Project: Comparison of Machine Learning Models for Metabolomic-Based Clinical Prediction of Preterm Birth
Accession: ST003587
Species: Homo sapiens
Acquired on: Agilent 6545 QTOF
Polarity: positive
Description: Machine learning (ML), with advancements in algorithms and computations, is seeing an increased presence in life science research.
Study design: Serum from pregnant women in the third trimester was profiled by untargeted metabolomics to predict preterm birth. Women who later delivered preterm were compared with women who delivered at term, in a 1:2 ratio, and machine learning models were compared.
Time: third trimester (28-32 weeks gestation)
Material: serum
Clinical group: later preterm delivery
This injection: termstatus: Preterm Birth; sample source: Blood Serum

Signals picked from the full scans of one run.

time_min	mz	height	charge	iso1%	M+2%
5.20	142.123	1.1e5	1	6	-
5.21	435.255	9.3e3	-	-	-
5.22	271.114	2.0e4	1	8	-
5.22	207.099	1.6e4	1	8	-
5.22	317.192	6.8e3	1	14	-
5.24	229.141	6.3e5	1	9	1
5.25	239.089	7.4e4	1	8	1
5.29	297.130	2.5e4	1	11	-
5.34	267.156	6.7e3	1	14	-
5.35	207.099	1.4e4	1	9	-
5.37	325.125	2.3e4	1	10	-
5.37	227.125	1.2e4	1	10	-
5.37	361.218	1.0e4	1	15	-
5.41	193.083	8.6e3	-	-	-
5.45	185.115	3.3e5	1	6	-
5.47	223.169	7.9e3	1	13	-
5.50	405.244	1.2e4	1	15	-
5.51	313.161	3.6e4	1	10	2
5.51	227.125	6.7e3	1	11	-
5.53	271.151	1.1e4	-	-	-
5.54	255.120	4.2e4	1	8	-
5.56	154.122	1.4e4	1	8	-
5.58	257.136	1.9e5	1	7	1
5.58	269.135	2.1e4	1	9	-
5.60	311.145	1.0e4	1	13	-
5.61	449.270	1.1e4	1	17	-
5.64	173.117	8.2e3	1	7	-
5.64	195.099	1.5e4	1	8	-
5.68	253.104	1.0e4	1	9	-
5.68	251.138	8.0e3	1	11	-
5.70	220.131	1.4e4	1	11	-
5.71	493.297	9.2e3	1	17	3
5.72	229.141	1.7e5	1	7	1
5.72	179.104	9.5e3	1	7	-
5.72	384.081	6.0e3	1	14	-
5.73	333.143	8.3e3	1	15	-
5.77	285.167	7.0e4	1	9	1
5.77	255.120	2.0e4	1	9	-
5.78	183.078	1.9e4	1	5	-
5.78	98.984	6.7e3	-	-	-
5.78	205.060	1.3e5	1	4	1
5.79	331.208	3.3e4	1	10	-
5.80	537.323	6.1e3	1	21	-
5.83	207.098	8.1e3	-	-	-
5.83	228.120	7.5e3	-	-	-
5.84	239.088	1.8e4	1	10	-
5.84	131.001	1.2e4	-	-	-
5.85	210.102	9.2e4	2	16	-
5.85	305.161	5.2e4	2	24	-
5.85	275.079	2.2e4	1	8	2
5.85	173.117	1.7e4	1	7	-
5.85	465.199	1.5e4	1	13	3
5.85	213.110	3.2e4	1	8	-
5.85	135.554	1.1e4	-	-	-
5.90	130.123	1.9e4	1	6	-
5.92	171.149	6.5e4	1	6	-
5.92	193.131	3.2e4	1	7	-
5.92	156.138	1.2e4	1	8	-
5.94	199.130	3.1e4	1	7	-
5.94	273.166	7.1e3	1	11	-
5.95	179.104	6.6e3	1	11	-
5.95	233.079	9.3e4	1	7	-
5.96	419.260	7.9e3	-	-	-
6.00	333.143	6.8e3	1	17	4
6.05	463.286	8.4e3	1	18	3
6.05	213.110	4.1e4	1	7	-
6.06	203.104	2.3e4	1	9	-
6.07	199.131	2.3e5	1	6	1
6.09	309.130	2.4e4	1	12	-
6.09	269.136	1.3e5	1	8	-
6.09	207.099	1.4e4	1	9	-
6.10	229.143	1.4e4	1	9	-
6.11	507.312	8.0e3	1	19	4
6.12	239.088	6.1e3	1	11	-
6.13	233.114	6.0e3	1	14	-
6.16	225.109	1.5e4	1	8	-
6.16	213.110	7.0e4	1	6	1
6.18	285.094	1.0e4	1	9	-
6.19	551.338	7.2e3	-	-	-
6.20	303.119	6.4e3	1	16	-
6.26	221.114	9.5e3	1	9	-
6.29	197.078	7.9e3	1	8	-
6.29	233.114	7.0e3	1	10	-
6.32	255.120	8.6e3	1	9	-
6.38	209.114	7.8e3	1	13	-
6.43	337.161	2.5e4	1	13	-
6.45	180.102	2.0e4	1	8	-
6.45	315.177	4.2e4	1	11	2
6.46	369.150	6.9e3	1	16	-
6.50	191.104	4.2e4	1	7	-
6.51	400.076	1.6e4	1	13	4
6.58	194.118	6.2e4	1	8	1
6.58	227.104	2.3e4	1	11	-
6.61	295.151	7.8e3	1	13	-
6.61	224.127	6.5e3	1	14	-
6.62	193.120	1.2e4	-	-	-
6.62	233.114	8.9e3	1	13	-
6.62	283.151	6.4e4	1	9	-
6.62	255.156	3.6e4	1	9	1
6.70	327.177	1.2e4	1	13	-
6.70	170.154	1.5e4	1	10	-
6.72	119.085	8.2e3	1	10	-
6.78	297.130	1.2e4	1	11	-
6.80	144.138	4.1e4	1	6	-
6.81	193.120	1.2e4	1	11	-
6.84	269.136	5.2e4	1	8	-
6.85	311.182	1.1e5	1	12	1
6.91	237.145	1.2e4	-	-	-
6.92	235.131	7.2e4	1	8	-
6.93	225.110	6.6e4	1	7	-
6.93	247.091	3.2e4	1	6	-
6.93	185.117	1.4e4	1	9	-
6.93	141.554	1.4e4	-	-	-
6.93	449.211	1.0e4	1	15	-
6.93	241.074	1.0e4	1	9	-
6.93	222.101	7.5e3	2	20	-
6.94	266.172	4.9e4	1	9	1
6.94	226.180	8.7e3	1	11	-
6.94	244.190	6.8e3	1	12	-
6.96	213.146	1.3e4	1	9	-
6.98	299.109	5.6e4	1	8	1
7.01	265.104	8.2e3	1	11	-
7.03	237.109	7.5e3	1	10	-
7.06	261.109	1.7e4	1	10	-
7.10	213.146	1.9e5	1	7	-
7.11	315.177	7.2e3	1	13	-
7.14	341.192	1.5e4	1	13	2
7.15	263.125	1.5e4	1	10	-
7.17	209.114	9.2e3	1	9	-
7.19	275.185	8.8e4	1	11	1
7.19	177.583	2.0e4	2	14	-
7.19	157.070	1.1e4	2	17	-
7.19	313.133	8.1e3	1	14	4
7.19	297.167	1.7e6	1	16	1
7.19	257.175	1.3e5	1	10	1
7.19	319.148	2.3e4	1	12	-
7.19	571.344	2.2e4	1	24	4
7.19	593.326	2.0e4	1	21	4
7.19	294.158	8.0e3	2	30	-
7.25	217.120	1.6e4	1	11	-
7.25	266.145	6.1e3	2	25	-
7.26	238.132	3.3e4	2	21	-
7.26	201.148	3.2e4	1	9	-
7.26	347.208	1.3e4	2	32	-
7.26	235.130	1.0e4	1	11	-
7.26	219.159	7.8e3	1	11	-
7.26	241.140	6.8e3	1	14	-
7.26	131.001	6.6e3	-	-	-
7.26	127.112	6.1e3	1	8	-
7.27	149.570	1.3e4	1	3	-
7.27	303.110	1.2e4	1	11	-
7.35	351.177	4.9e4	1	12	-
7.35	207.136	2.8e4	1	9	-
7.35	213.146	6.4e3	1	10	-
7.36	261.110	6.3e5	1	11	1
7.37	395.204	2.8e5	1	17	2
7.37	274.273	1.3e4	1	15	-
7.40	227.126	1.2e5	1	7	1
7.41	332.182	9.3e3	1	16	-
7.43	241.141	8.9e4	1	8	1
7.43	320.101	1.6e4	1	9	2
7.43	219.159	1.5e4	1	9	-
7.43	275.116	8.4e3	1	10	-
7.43	247.119	6.5e3	2	30	-
7.43	459.291	6.0e3	1	18	-
7.44	347.209	4.0e5	2	35	-
7.44	238.133	2.7e5	2	21	-
7.44	521.263	7.7e4	1	18	3
7.44	303.111	4.5e4	1	9	-
7.44	201.148	4.4e4	1	8	1
7.44	490.221	3.9e4	1	21	4
7.44	538.252	2.4e4	1	17	3
7.44	246.118	8.1e3	2	22	-
7.44	461.268	7.7e3	-	-	-
7.44	339.219	6.6e3	2	52	-
7.45	127.112	8.8e3	1	8	-
7.47	149.570	2.8e4	-	-	-
7.48	207.135	9.5e3	1	12	-
7.48	131.001	9.0e3	-	-	-
7.51	237.145	7.0e3	-	-	-
7.52	283.151	1.3e5	1	10	1
7.55	337.161	1.4e4	1	14	-
7.56	407.203	7.2e4	1	15	-
7.56	184.169	2.9e4	1	9	-
7.57	393.187	7.6e3	1	19	-
7.60	158.153	8.2e3	1	9	-
7.60	192.139	1.5e5	1	9	1
7.61	214.120	1.4e5	1	9	-
7.69	355.209	2.2e5	1	14	1
7.69	315.215	7.1e3	1	15	-
7.72	285.257	9.1e3	1	18	-
7.73	250.177	4.5e4	1	9	1
7.74	259.093	7.5e3	1	13	-
7.75	311.182	5.7e4	1	11	1
7.75	407.202	7.6e3	1	18	-
7.75	451.229	1.9e4	1	16	3
7.77	351.177	1.9e4	1	15	-
7.79	483.255	6.6e3	1	18	-
7.84	230.248	2.3e4	1	12	-
7.84	405.187	7.3e3	1	20	-
